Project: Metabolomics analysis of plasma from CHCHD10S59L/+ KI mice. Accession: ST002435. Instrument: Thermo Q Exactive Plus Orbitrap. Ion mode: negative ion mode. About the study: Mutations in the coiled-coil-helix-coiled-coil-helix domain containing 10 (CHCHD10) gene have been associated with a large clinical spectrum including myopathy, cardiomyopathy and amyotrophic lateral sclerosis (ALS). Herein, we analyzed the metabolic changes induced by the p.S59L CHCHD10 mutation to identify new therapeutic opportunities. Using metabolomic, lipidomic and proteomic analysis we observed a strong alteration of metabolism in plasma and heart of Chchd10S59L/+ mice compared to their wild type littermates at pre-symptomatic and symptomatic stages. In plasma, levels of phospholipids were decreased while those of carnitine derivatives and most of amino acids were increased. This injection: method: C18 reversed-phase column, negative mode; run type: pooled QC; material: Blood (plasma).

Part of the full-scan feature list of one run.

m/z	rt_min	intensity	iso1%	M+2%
315.049	8.42	4.3e5	14	10
132.922	8.42	3.9e5	-	-
186.077	8.42	1.6e5	-	-
283.083	8.43	1.0e6	15	3
118.926	8.43	2.8e5	-	-
163.039	8.43	2.6e5	11	-
138.019	8.44	8.8e5	7	-
829.846	8.44	2.5e5	76	-
118.926	8.46	3.0e5	-	-
396.124	8.46	2.3e5	24	-
215.092	8.47	4.0e5	11	-
180.972	8.47	3.3e5	-	-
118.926	8.47	3.0e5	-	-
215.103	8.49	2.6e5	13	-
113.988	8.50	2.0e5	-	-
237.086	8.50	1.9e5	-	-
215.002	8.50	8.3e5	8	-
203.092	8.50	6.2e5	-	-
158.978	8.50	3.8e5	-	-
495.120	8.50	2.2e5	23	-
104.953	8.50	1.6e5	-	-
192.928	8.51	2.1e5	-	-
260.054	8.52	5.3e5	18	-
157.011	8.52	2.4e5	-	-
118.926	8.53	2.9e5	-	-
231.087	8.53	1.7e5	-	-
245.013	8.53	4.8e5	12	-
225.113	8.54	2.1e5	14	-
242.944	8.54	6.3e5	-	-
247.119	8.54	1.8e5	-	-
130.086	8.55	6.5e5	5	-
240.085	8.55	6.5e5	10	-
248.961	8.55	3.2e5	-	-
219.030	8.55	2.0e5	-	-
426.191	8.55	3.5e5	24	-
182.082	8.56	2.3e5	-	-
243.135	8.56	1.6e5	-	-
160.976	8.56	2.7e5	-	-
99.925	8.57	1.1e6	-	-
242.104	8.57	3.0e5	-	-
372.194	8.57	2.0e5	30	-
164.926	8.57	3.8e5	-	-
177.956	8.57	2.5e5	-	-
240.051	8.57	2.4e5	14	-
310.932	8.57	2.4e5	-	-
146.960	8.58	4.5e5	-	-
102.956	8.58	3.9e5	-	-
316.948	8.58	1.6e5	-	-
240.124	8.58	2.3e5	-	-
283.130	8.59	4.3e5	-	-
187.097	8.59	4.2e5	-	-
383.193	8.59	2.2e5	21	-
429.083	8.60	2.3e5	-	-
288.146	8.61	2.8e5	-	-
258.146	8.61	2.0e5	-	-
315.042	8.61	3.0e5	-	-
278.116	8.62	1.7e5	-	-
136.891	8.63	5.4e5	-	-
118.926	8.63	4.8e5	-	-
458.191	8.63	4.1e5	-	-
135.894	8.63	1.8e5	-	-
226.108	8.63	7.3e5	-	-
61.987	8.63	6.1e5	-	-
307.010	8.63	3.9e5	-	-
58.004	8.63	3.8e5	-	-
186.313	8.63	3.6e5	-	-
315.157	8.63	2.5e5	-	-
354.154	8.63	2.2e5	-	-
153.868	8.63	1.6e5	-	-
598.303	8.64	8.5e5	34	-
411.191	8.64	7.4e5	-	-
604.320	8.64	7.0e5	31	-
117.018	8.64	3.3e5	-	-
270.075	8.64	9.2e5	-	-
659.273	8.64	8.4e5	35	-
96.959	8.64	7.5e5	-	-
613.267	8.64	6.8e5	54	-
217.071	8.64	6.1e5	-	-
119.034	8.64	5.0e5	-	-
616.276	8.64	4.9e5	38	-
319.981	8.64	4.9e5	-	-
800.388	8.64	4.1e5	49	-
123.080	8.64	4.0e5	-	-
323.976	8.64	3.9e5	-	-
323.092	8.64	3.8e5	-	-
488.227	8.64	3.6e5	-	-
232.080	8.64	3.4e5	-	-
186.444	8.64	2.6e5	-	-
440.181	8.64	2.1e5	-	-
378.045	8.64	2.0e5	-	-
82.717	8.64	1.9e5	-	-
472.152	8.65	1.0e6	34	-
518.157	8.65	9.5e5	-	-
321.978	8.65	6.6e5	-	-
169.086	8.65	6.2e5	-	-
326.032	8.65	4.9e5	-	-
87.007	8.65	4.7e5	-	-
666.291	8.65	4.0e5	-	-
740.378	8.65	3.6e5	-	-
672.308	8.65	3.6e5	-	-
185.912	8.65	3.5e5	-	-
97.065	8.65	3.5e5	-	-
302.034	8.65	3.4e5	-	-
475.160	8.65	3.2e5	-	-
271.130	8.65	2.8e5	-	-
271.091	8.65	2.7e5	-	-
807.405	8.65	2.5e5	-	-
257.151	8.65	2.4e5	-	-
334.045	8.65	2.4e5	-	-
324.094	8.65	2.1e5	-	-
447.159	8.65	1.9e5	-	-
284.045	8.65	8.7e5	-	-
531.192	8.65	4.5e5	-	-
453.176	8.65	4.0e5	-	-
525.175	8.65	4.0e5	-	-
232.119	8.65	3.9e5	-	-
317.057	8.65	2.0e5	-	-
504.179	8.65	3.7e5	-	-
441.210	8.65	3.2e5	-	-
180.066	8.66	3.7e5	-	-
242.997	8.66	3.5e5	-	-
298.128	8.66	3.2e5	-	-
391.188	8.66	2.6e5	-	-
270.067	8.66	8.9e5	-	-
363.063	8.66	5.8e5	-	-
160.039	8.66	3.7e5	-	-
405.144	8.66	2.6e5	-	-
349.047	8.66	1.9e5	-	-
101.023	8.67	3.2e5	-	-
540.139	8.67	3.2e5	-	-
135.894	8.67	1.6e5	-	-
258.992	8.67	4.5e5	-	-
276.083	8.67	3.2e5	-	-
171.946	8.67	2.5e5	-	-
519.161	8.67	2.4e5	-	-
246.038	8.67	2.1e5	-	-
143.034	8.67	2.1e5	-	-
209.099	8.67	1.9e5	-	-
103.039	8.67	1.7e5	-	-
75.007	8.68	7.4e5	-	-
114.933	8.68	7.1e5	-	-
384.059	8.68	5.8e5	-	-
132.867	8.68	4.8e5	-	-
390.076	8.68	4.7e5	-	-
338.054	8.68	2.0e5	-	-
165.055	8.68	6.4e5	-	-
207.051	8.68	4.0e5	-	-
565.223	8.68	1.9e5	-	-
244.119	8.68	1.8e5	-	-
315.042	8.69	4.1e5	-	-
116.049	8.69	2.2e5	-	-
308.099	8.69	1.6e5	-	-
275.023	8.69	5.2e5	-	-
276.091	8.70	3.3e5	-	-
253.029	8.71	2.9e5	-	-
239.903	8.71	2.6e5	-	-
282.096	8.71	1.7e5	-	-
198.936	8.71	2.1e5	-	-
153.055	8.71	1.6e5	-	-
601.197	8.72	8.3e5	54	-
227.092	8.72	4.8e5	13	-
602.200	8.73	1.8e5	-	-
207.931	8.74	1.1e6	-	-
170.118	8.74	1.7e5	-	-
231.087	8.74	1.6e5	-	-
211.918	8.74	2.9e5	-	-
193.951	8.74	1.8e5	-	-
136.871	8.74	1.6e5	-	-
240.124	8.74	8.1e5	13	-
238.122	8.74	7.2e5	11	30
224.106	8.74	3.1e5	-	-
220.061	8.74	2.4e5	-	-
170.832	8.75	2.2e5	-	-
178.977	8.75	1.7e5	-	-
215.868	8.75	1.6e5	-	-
201.889	8.75	1.6e5	-	-
145.050	8.75	1.2e6	-	-
113.925	8.75	8.9e5	-	-
117.918	8.75	5.7e5	-	-
103.919	8.75	5.7e5	-	-
118.926	8.75	3.4e5	-	-
196.010	8.76	6.5e5	7	10
240.085	8.76	4.1e5	13	-
333.120	8.76	3.5e5	21	-
302.071	8.76	3.4e5	-	-
225.897	8.76	2.3e5	-	-
134.864	8.76	2.3e5	-	-
132.048	8.77	1.9e5	-	-
287.114	8.78	2.8e5	-	-
314.173	8.79	3.0e5	-	-
494.178	8.79	2.9e5	19	-
454.239	8.79	2.1e5	19	-
300.157	8.80	3.8e5	16	-
266.995	8.80	5.3e5	11	-
215.092	8.80	2.0e5	-	-
372.193	8.80	3.0e5	27	-
248.117	8.81	2.2e5	-	-
196.134	8.81	2.2e5	-	-
315.107	8.81	2.0e5	-	-
258.146	8.81	3.6e5	18	-
